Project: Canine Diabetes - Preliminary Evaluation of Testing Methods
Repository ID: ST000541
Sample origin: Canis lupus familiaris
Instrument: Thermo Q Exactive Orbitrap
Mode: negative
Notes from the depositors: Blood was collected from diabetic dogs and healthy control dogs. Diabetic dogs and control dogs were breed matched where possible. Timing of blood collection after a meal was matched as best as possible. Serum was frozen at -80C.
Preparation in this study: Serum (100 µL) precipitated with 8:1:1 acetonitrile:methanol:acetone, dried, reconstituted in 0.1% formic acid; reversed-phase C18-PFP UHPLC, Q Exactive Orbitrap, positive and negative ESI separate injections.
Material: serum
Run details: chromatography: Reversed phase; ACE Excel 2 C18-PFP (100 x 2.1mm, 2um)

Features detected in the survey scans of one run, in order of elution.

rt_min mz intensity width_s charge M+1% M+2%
17.05 171.0436 3.3e5 3 - - -
17.05 160.0518 3.2e5 3 - - -
17.05 169.0158 3.1e5 2 - - -
17.05 179.0242 3.0e5 2 - - -
17.05 195.0426 2.9e5 4 - - -
17.05 180.0444 2.8e5 3 - - -
17.05 167.0246 2.6e5 3 - - -
17.05 159.0437 2.6e5 3 - - -
17.05 169.0283 2.6e5 3 - - -
17.05 181.0405 2.5e5 2 - - -
17.05 195.0675 2.4e5 2 - - -
17.05 137.0356 2.4e5 4 - - -
17.05 182.0359 2.4e5 3 - - -
17.05 182.0600 2.2e5 3 - - -
17.05 184.0511 2.0e5 4 - - -
17.05 193.0269 2.0e5 2 - - -
17.05 136.0152 1.9e5 3 - - -
17.05 195.0315 1.9e5 2 - - -
17.05 204.0315 1.8e5 2 - - -
17.05 162.0310 1.8e5 2 - - -
17.05 187.0626 1.7e5 2 - - -
17.05 196.0508 1.6e5 3 - - -
17.05 210.0784 1.5e5 2 - - -
17.05 219.0424 1.4e5 2 - - -
17.05 161.0355 1.4e5 4 - - -
17.05 208.0505 1.3e5 2 - - -
17.05 207.0673 1.3e5 2 - - -
17.05 196.0392 1.2e5 2 - - -
17.05 208.0381 1.2e5 2 - - -
17.05 219.0546 1.2e5 1 - - -
17.05 224.0576 1.1e5 2 - - -
17.05 231.0425 1.0e5 3 - - -
17.05 232.0626 1.0e5 2 - - -
17.05 205.0394 9.3e4 2 - - -
17.05 220.0504 8.3e4 2 - - -
17.05 222.0658 8.2e4 2 - - -
17.05 222.0534 7.8e4 3 - - -
17.05 188.0340 7.8e4 2 - - -
17.05 217.0270 7.8e4 2 - - -
17.05 174.0670 7.3e4 2 - - -
17.05 140.0132 6.4e5 3 - - -
17.05 138.0098 6.2e5 5 - - -
17.05 156.0567 6.0e5 2 - - -
17.05 166.0409 5.4e5 3 - - -
17.05 123.0200 5.0e5 8 - - -
17.05 156.0211 4.5e5 2 - - -
17.05 94.0043 4.2e5 3 - - -
17.05 164.0254 3.9e5 3 - - -
17.05 206.0472 3.9e5 2 - - -
17.05 183.0674 3.8e5 3 - - -
17.05 208.0629 3.7e5 3 - - -
17.05 135.0201 3.6e5 3 - - -
17.05 139.0302 3.6e5 4 - - -
17.05 191.0363 3.5e5 2 - - -
17.05 152.9392 3.4e5 3 - - -
17.05 168.0561 3.3e5 3 - - -
17.05 178.0286 3.2e5 3 - - -
17.05 209.0580 2.8e5 3 - - -
17.05 197.0469 2.3e5 2 - - -
17.05 147.0440 2.3e5 3 - - -
17.05 190.0159 1.9e5 2 - - -
17.05 184.0267 1.8e5 2 - - -
17.05 205.0518 1.8e5 2 - - -
17.05 77.0139 1.8e5 4 - - -
17.05 184.0394 1.7e5 2 - - -
17.05 207.0551 1.4e5 3 - - -
17.05 94.0295 1.4e5 3 - - -
17.05 109.0164 1.4e5 3 - - -
17.05 122.0122 1.2e5 3 - - -
17.05 189.0207 1.2e5 3 - - -
17.05 160.0153 1.2e5 3 - - -
17.05 199.0627 1.2e5 2 - - -
17.05 180.0199 1.2e5 2 - - -
17.05 172.0152 1.1e5 2 - - -
17.05 194.0600 1.1e5 2 - - -
17.05 218.0349 1.1e5 1 - - -
17.05 207.0311 1.0e5 2 - - -
17.05 136.0277 9.9e4 5 - - -
17.05 205.0269 9.7e4 2 - - -
17.05 170.0721 9.7e4 2 - - -
17.05 222.0421 9.6e4 2 - - -
17.05 193.9426 9.5e4 3 - - -
17.05 206.0351 9.4e4 2 - - -
17.05 211.0624 9.3e4 2 - - -
17.05 216.0315 9.2e4 2 - - -
17.05 177.0207 9.1e4 3 - - -
17.05 147.0560 8.8e4 2 - - -
17.05 109.9338 7.8e4 5 - - -
17.05 234.0534 7.6e4 2 - - -
17.05 198.0310 7.3e4 2 - - -
17.05 129.0208 6.4e5 3 - - -
17.05 109.0042 5.6e5 5 - - -
17.05 183.0553 5.0e5 4 - - -
17.05 93.0200 4.2e5 4 - - -
17.05 152.0254 4.1e5 3 - - -
17.05 105.0456 4.1e5 4 - - -
17.05 104.0377 3.5e5 5 - - -
17.05 193.0518 3.2e5 3 - - -
17.05 125.0356 2.9e5 6 - - -
17.05 168.0207 2.8e5 2 - - -
17.05 93.0328 2.8e5 6 - - -
17.05 121.0238 2.3e5 6 - - -
17.05 170.0601 2.2e5 3 - - -
17.05 181.0277 2.1e5 2 - - -
17.05 195.0556 2.0e5 3 - - -
17.05 220.0628 1.9e5 2 - - -
17.05 192.0447 1.9e5 3 - - -
17.05 194.0352 1.6e5 2 - - -
17.05 79.0058 1.5e5 3 - - -
17.05 180.0566 1.5e5 3 - - -
17.05 186.0549 1.4e5 2 - - -
17.05 124.9445 1.3e5 5 - - -
17.05 76.0061 1.3e5 5 - - -
17.05 178.0411 1.3e5 3 - - -
17.05 171.0200 1.2e5 3 - - -
17.05 233.0582 1.2e5 2 - - -
17.05 139.0180 1.1e5 3 - - -
17.05 110.0249 1.0e5 3 - - -
17.05 178.0161 9.7e4 2 - - -
17.05 164.0131 9.3e4 3 - - -
17.05 133.0045 8.9e4 3 - - -
17.05 149.9397 8.3e4 4 - - -
17.05 188.0465 8.2e4 2 - - -
17.05 222.0784 8.1e4 2 - - -
17.05 153.0458 7.6e4 3 - - -
17.05 190.9286 7.4e4 3 - - -
17.06 79.0170 5.8e5 5 - - -
17.06 153.0333 5.5e5 3 - - -
17.06 96.0326 3.8e5 6 - - -
17.06 80.0249 3.1e5 6 - - -
17.06 96.0088 2.2e5 3 - - -
17.06 171.9337 2.1e5 3 - - -
17.06 101.0143 2.0e5 5 - - -
17.06 151.0177 1.8e5 4 - - -
17.06 174.0308 1.7e5 3 - - -
17.06 197.0711 1.0e5 3 - - -
17.06 98.0245 8.3e4 7 - - -
17.06 119.0445 3.8e5 6 - - -
17.06 147.0200 3.5e5 4 - - -
17.06 108.9493 2.7e5 3 - - -
17.06 172.0396 2.0e5 3 - - -
17.06 149.0358 1.6e5 3 - - -
17.06 218.0471 1.4e5 3 - - -
17.06 135.0393 1.1e5 4 - - -
17.06 203.0362 8.6e4 2 - - -
17.06 104.0014 4.8e5 4 - - -
17.06 112.0068 3.8e5 5 - - -
17.06 166.0292 2.4e5 3 - - -
17.06 137.0145 2.0e5 5 - - -
17.06 148.9448 1.7e5 3 - - -
17.06 109.9419 1.5e5 4 - - -
17.06 133.0600 8.8e4 3 - - -
17.06 173.0231 8.6e4 3 - - -
17.06 100.0064 8.1e4 5 - - -
17.07 112.0192 9.1e4 5 - - -
17.07 110.0121 9.0e4 5 - - -
17.07 111.0199 5.0e5 7 - - -
17.08 85.0039 3.9e5 8 - - -
17.08 82.9714 1.1e5 8 - - -
17.08 83.0008 9.3e4 5 - - -
17.08 90.0171 3.6e5 3 - - -
17.09 78.0218 3.9e5 5 - - -
17.10 87.0196 2.0e5 4 - - -
17.10 80.9743 2.1e5 8 - - -
17.10 112.0152 1.1e5 7 - - -
17.11 74.0030 1.1e5 10 - - -
17.13 115.0513 7.6e4 10 - - -
17.14 88.0063 5.2e5 1 - - -
17.18 88.0063 4.5e5 2 - - -
17.35 80.0011 8.4e4 10 - - -
17.39 88.0063 1.2e5 2 - - -
17.44 114.0098 9.7e4 2 1 9 -
17.49 114.0099 7.8e4 2 1 8 -
